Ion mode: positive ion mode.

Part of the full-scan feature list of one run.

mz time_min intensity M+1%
660.507 15.92 5.8e1 -
633.604 15.92 5.5e1 -
142.993 15.92 3.5e1 -
571.475 15.93 1.0e2 -
547.504 15.93 1.0e2 -
511.506 15.93 9.5e1 -
451.396 15.93 9.3e1 -
567.569 15.93 8.3e1 -
516.442 15.93 7.9e1 -
513.419 15.93 7.5e1 -
678.676 15.93 6.0e1 -
686.656 15.93 5.1e1 -
647.615 15.93 4.8e1 -
665.678 15.93 4.3e1 -
588.424 15.93 3.1e1 -
535.496 15.94 1.2e2 -
518.467 15.94 1.1e2 -
509.484 15.94 1.0e2 -
648.638 15.94 8.9e1 -
450.392 15.94 8.4e1 -
421.349 15.94 7.2e1 -
703.561 15.94 6.7e1 -
654.599 15.94 6.2e1 -
640.576 15.94 5.8e1 -
541.558 15.94 5.8e1 -
671.569 15.94 5.2e1 -
625.527 15.94 4.6e1 -
555.577 15.94 4.6e1 -
420.356 15.94 4.0e1 -
382.342 15.94 3.3e1 -
380.331 15.95 8.2e1 -
497.485 15.95 8.0e1 -
613.521 15.95 7.4e1 -
439.395 15.95 6.8e1 -
383.325 15.95 4.8e1 -
672.650 15.95 4.0e1 -
678.267 15.95 3.9e1 -
494.816 15.95 3.5e1 -
791.607 15.95 3.1e1 -
586.534 15.96 1.0e2 -
630.600 15.96 9.4e1 -
616.468 15.96 8.2e1 -
391.292 15.96 7.7e1 -
676.674 15.96 7.1e1 -
684.604 15.96 6.9e1 -
273.169 15.96 6.7e1 -
664.673 15.96 6.0e1 -
690.685 15.96 5.4e1 -
685.629 15.96 5.2e1 -
533.369 15.96 5.1e1 -
393.327 15.96 4.7e1 -
631.488 15.96 4.4e1 -
687.546 15.96 4.1e1 -
834.623 15.96 3.3e1 -
686.206 15.96 3.0e1 168
485.386 15.97 1.1e2 -
518.473 15.97 9.6e1 -
612.529 15.97 8.4e1 -
610.626 15.97 7.3e1 -
514.522 15.97 5.6e1 -
397.345 15.97 4.6e1 -
623.634 15.97 4.1e1 -
651.667 15.97 3.8e1 -
245.882 15.97 3.0e1 -
195.126 15.97 3.0e1 -
498.406 15.97 1.1e2 -
587.512 15.97 1.1e2 -
455.384 15.97 1.0e2 -
437.380 15.97 8.7e1 -
540.446 15.97 7.7e1 -
475.394 15.97 7.7e1 -
555.461 15.97 6.3e1 -
569.592 15.97 5.2e1 -
409.357 15.97 5.0e1 -
717.557 15.97 3.5e1 -
625.656 15.97 3.0e1 -
608.608 15.98 1.2e2 -
473.369 15.98 9.9e1 -
499.400 15.98 8.8e1 -
507.459 15.98 8.7e1 -
513.424 15.98 8.3e1 -
596.617 15.98 7.5e1 -
688.669 15.98 6.1e1 -
623.520 15.98 5.2e1 -
460.386 15.98 5.2e1 -
668.605 15.98 5.1e1 -
556.592 15.98 4.9e1 -
651.654 15.98 3.7e1 -
351.270 15.98 3.4e1 -
286.906 15.98 3.1e1 -
632.601 15.99 1.0e2 -
543.451 15.99 8.6e1 -
642.565 15.99 8.6e1 -
483.469 15.99 7.6e1 -
621.607 15.99 7.2e1 -
462.396 15.99 5.8e1 -
618.595 16.00 1.2e2 -
573.487 16.00 1.1e2 -
622.619 16.00 1.0e2 -
379.305 16.00 9.9e1 -
603.558 16.00 9.1e1 -
569.473 16.00 9.0e1 -
530.459 16.00 8.5e1 -
450.399 16.00 8.4e1 -
223.991 16.00 6.8e1 -
660.646 16.00 6.4e1 -
394.346 16.00 6.3e1 -
626.559 16.00 6.0e1 -
652.570 16.00 4.3e1 -
704.710 16.00 3.7e1 -
478.433 16.01 1.0e2 -
499.412 16.01 7.7e1 -
411.365 16.01 7.6e1 -
501.417 16.01 7.2e1 -
433.356 16.01 7.1e1 -
451.401 16.01 6.7e1 -
111.522 16.01 6.2e1 -
619.459 16.01 6.1e1 -
457.343 16.01 5.1e1 -
406.350 16.01 3.9e1 -
442.354 16.01 3.9e1 -
431.329 16.01 3.7e1 -
620.619 16.02 1.1e2 -
598.523 16.02 8.7e1 -
391.296 16.02 8.6e1 -
504.453 16.02 8.5e1 -
648.649 16.02 8.4e1 -
421.358 16.02 6.9e1 -
638.671 16.02 6.2e1 -
352.311 16.02 4.9e1 -
654.609 16.02 4.8e1 -
539.423 16.02 4.2e1 -
521.479 16.02 1.1e2 -
525.517 16.02 1.0e2 -
452.411 16.02 1.0e2 -
477.422 16.02 8.8e1 -
505.452 16.02 8.5e1 -
497.478 16.02 7.8e1 -
676.668 16.02 6.5e1 -
336.301 16.02 5.6e1 -
712.640 16.02 5.1e1 -
728.590 16.02 5.0e1 -
747.588 16.02 4.7e1 -
444.344 16.02 3.9e1 -
398.376 16.02 3.7e1 -
795.549 16.02 3.2e1 -
658.517 16.03 1.1e2 -
632.614 16.03 1.0e2 -
429.319 16.03 5.8e1 -
686.667 16.03 4.5e1 63
577.543 16.04 1.1e2 -
591.557 16.04 9.9e1 -
487.377 16.04 9.3e1 -
447.359 16.04 8.5e1 -
585.502 16.04 8.3e1 -
616.462 16.04 8.2e1 -
484.495 16.04 7.2e1 -
621.615 16.04 6.5e1 -
349.290 16.04 4.6e1 -
542.574 16.04 4.6e1 -
751.547 16.04 4.2e1 -
341.277 16.04 3.5e1 -
413.381 16.04 3.3e1 -
708.516 16.04 3.1e1 -
539.529 16.05 1.1e2 -
571.477 16.05 1.0e2 -
582.596 16.05 9.8e1 47
433.350 16.05 7.9e1 -
746.573 16.05 7.7e1 -
659.538 16.05 7.6e1 -
640.585 16.05 7.3e1 -
353.293 16.05 5.4e1 -
698.622 16.05 5.3e1 -
434.366 16.05 5.1e1 -
707.498 16.05 4.3e1 -
684.216 16.05 3.0e1 -
565.550 16.06 1.2e2 -
506.471 16.06 1.1e2 -
567.566 16.06 1.0e2 -
479.435 16.06 9.3e1 -
555.451 16.06 6.8e1 -
516.451 16.06 6.7e1 -
377.301 16.06 6.7e1 -
415.307 16.06 6.6e1 -
313.243 16.06 5.7e1 -
635.626 16.06 5.5e1 -
499.511 16.06 3.7e1 -
406.932 16.06 3.4e1 -
758.595 16.06 3.2e1 -
424.374 16.07 1.2e2 -
681.456 16.07 8.4e1 -
610.619 16.07 8.3e1 -
467.431 16.07 7.8e1 -
429.328 16.07 6.3e1 -
446.355 16.07 5.5e1 -
609.617 16.07 4.9e1 -
686.652 16.07 4.6e1 -
666.698 16.07 3.7e1 -
466.428 16.08 1.0e2 -
453.405 16.08 8.6e1 -
597.516 16.08 8.2e1 -
581.585 16.08 7.8e1 -
575.425 16.08 5.8e1 -
641.556 16.08 5.6e1 -
412.379 16.08 4.6e1 -
553.557 16.08 9.6e1 -
489.421 16.08 9.5e1 -
662.650 16.08 8.3e1 55
422.376 16.08 7.8e1 -
501.411 16.08 7.7e1 -
624.650 16.08 7.4e1 -
511.403 16.08 5.6e1 -
631.597 16.08 4.9e1 -
420.357 16.08 4.4e1 -
675.655 16.08 3.4e1 -
542.444 16.09 1.2e2 -
589.546 16.09 1.1e2 -
380.335 16.09 7.6e1 -
650.663 16.09 7.3e1 -
446.357 16.09 6.8e1 -
486.392 16.09 5.5e1 -
610.185 16.09 3.8e1 -
571.481 16.10 1.2e2 -
520.485 16.10 1.2e2 -
551.537 16.10 1.1e2 -
518.464 16.10 1.1e2 -
702.547 16.10 9.8e1 -
559.491 16.10 9.6e1 -
426.403 16.10 9.2e1 -
612.533 16.10 9.1e1 -
491.431 16.10 8.6e1 -
517.449 16.10 8.0e1 -
470.464 16.10 7.0e1 -
638.653 16.10 6.6e1 -
427.397 16.10 6.4e1 -
555.565 16.10 5.6e1 -
751.528 16.10 4.4e1 -
284.913 16.10 4.1e1 -
661.642 16.10 3.8e1 -
504.442 16.11 7.3e1 -
381.329 16.11 3.7e1 -
500.509 16.11 3.6e1 -
426.397 16.12 1.0e2 -
612.523 16.12 9.4e1 -
703.561 16.12 8.3e1 -
593.587 16.12 7.7e1 -
663.489 16.12 5.9e1 -
663.669 16.12 4.3e1 -
583.606 16.12 3.8e1 -
582.590 16.13 1.1e2 -
366.323 16.13 1.0e2 -
553.551 16.13 9.6e1 -
513.417 16.13 8.0e1 -
439.393 16.13 7.7e1 -
581.586 16.13 7.6e1 -
700.580 16.13 7.3e1 -
621.619 16.13 5.6e1 -
688.528 16.13 4.4e1 -
494.820 16.13 3.5e1 -
466.420 16.13 1.0e2 -
636.643 16.13 9.4e1 -
527.442 16.13 9.3e1 -
608.620 16.13 9.2e1 -
596.614 16.13 8.1e1 -
674.647 16.13 6.5e1 -
429.317 16.13 6.3e1 -
462.407 16.13 6.0e1 -
595.600 16.13 5.8e1 -
539.441 16.13 4.3e1 -
652.680 16.13 4.1e1 -
659.642 16.13 3.7e1 -
195.125 16.13 3.5e1 -
692.708 16.13 3.3e1 -
537.519 16.14 1.1e2 -
549.513 16.14 1.1e2 -
628.569 16.14 9.6e1 -
498.506 16.14 9.2e1 -
575.527 16.14 8.9e1 -
557.468 16.14 8.5e1 -
646.628 16.14 8.1e1 -
363.280 16.14 6.6e1 -
617.481 16.14 6.1e1 -
500.417 16.14 5.9e1 -
313.238 16.14 5.9e1 -
744.591 16.14 4.5e1 -
413.386 16.14 4.1e1 -
804.628 16.14 3.0e1 -
546.501 16.15 1.2e2 -
513.428 16.15 9.5e1 -
492.453 16.15 8.9e1 -
505.451 16.15 8.4e1 -
449.387 16.15 8.4e1 -
584.494 16.15 8.2e1 -
377.293 16.15 7.3e1 -
409.359 16.15 6.2e1 -
102.086 16.15 5.9e1 -
365.292 16.15 5.7e1 -
456.457 16.15 4.3e1 -
710.642 16.15 3.9e1 -
686.201 16.15 3.0e1 -
452.410 16.16 1.1e2 -
526.539 16.16 9.4e1 -
598.526 16.16 9.2e1 -
530.467 16.16 7.6e1 -
141.984 16.16 4.4e1 -
651.654 16.16 3.8e1 -
398.373 16.16 3.4e1 -
609.590 16.17 6.8e1 -
671.578 16.17 5.6e1 -
415.313 16.17 5.5e1 -
690.699 16.17 4.5e1 -
381.322 16.17 4.2e1 -
630.488 16.17 4.1e1 -
648.640 16.18 1.0e2 -
435.372 16.18 8.6e1 -
619.593 16.18 7.3e1 -
698.627 16.18 6.7e1 -
703.545 16.18 5.9e1 -
427.389 16.18 5.6e1 -
649.652 16.18 4.8e1 -
284.920 16.18 3.2e1 -
540.546 16.19 1.2e2 -
545.478 16.19 8.2e1 -
489.417 16.19 8.1e1 -
421.355 16.19 7.9e1 -
291.257 16.19 6.0e1 -
353.292 16.19 5.0e1 -
431.332 16.19 4.7e1 -
682.623 16.19 4.7e1 -
485.390 16.19 1.2e2 38
542.434 16.19 1.1e2 -
523.499 16.19 1.1e2 -
509.475 16.19 1.0e2 -
507.468 16.19 9.6e1 -
587.507 16.19 9.5e1 -
491.435 16.19 8.9e1 -
527.435 16.19 8.0e1 -
502.412 16.19 7.1e1 -
684.600 16.19 7.1e1 -
354.292 16.19 5.9e1 -
382.344 16.19 4.5e1 -
389.288 16.19 4.3e1 -
532.485 16.20 1.0e2 -
473.369 16.20 9.7e1 -
491.426 16.20 9.3e1 -
559.484 16.20 9.1e1 -
517.440 16.20 9.0e1 -
421.350 16.20 7.8e1 -
650.647 16.20 7.6e1 -
476.412 16.20 7.1e1 -
497.399 16.20 6.7e1 -
533.382 16.20 6.6e1 -
664.673 16.20 6.5e1 -
471.365 16.20 6.3e1 -
555.464 16.20 5.7e1 -
700.561 16.20 5.7e1 -
790.594 16.20 4.7e1 -
375.270 16.20 3.8e1 -
551.529 16.21 1.1e2 -
563.530 16.21 1.1e2 -
634.619 16.21 1.1e2 -
557.456 16.21 1.0e2 -
630.594 16.21 9.3e1 -
568.481 16.21 7.5e1 -
660.651 16.21 6.3e1 -
434.374 16.21 5.9e1 -
635.630 16.21 5.2e1 -
338.339 16.21 5.0e1 -
385.290 16.21 5.0e1 -
291.252 16.21 4.7e1 -
215.129 16.21 3.2e1 -
105.956 16.21 3.0e1 -
577.543 16.22 1.1e2 -
622.629 16.22 1.1e2 -
543.458 16.22 9.1e1 -
669.574 16.22 5.9e1 -
716.561 16.22 5.7e1 -
349.290 16.22 5.6e1 -
217.110 16.22 5.2e1 -
617.594 16.22 4.9e1 -
352.305 16.22 4.6e1 -
322.296 16.22 4.2e1 -
319.296 16.22 4.2e1 -
744.577 16.22 4.1e1 -
528.554 16.22 3.6e1 -
379.310 16.23 1.1e2 -
467.430 16.23 8.5e1 -
497.485 16.23 7.8e1 -
448.386 16.23 6.3e1 -
728.628 16.23 5.9e1 -
472.388 16.23 3.8e1 -
678.264 16.23 3.8e1 -
679.464 16.23 3.7e1 -
141.986 16.23 3.5e1 -
251.189 16.23 3.0e1 -
530.457 16.24 9.6e1 -
505.442 16.24 8.9e1 -
575.536 16.24 8.5e1 -
411.367 16.24 7.8e1 -
457.351 16.24 6.6e1 -
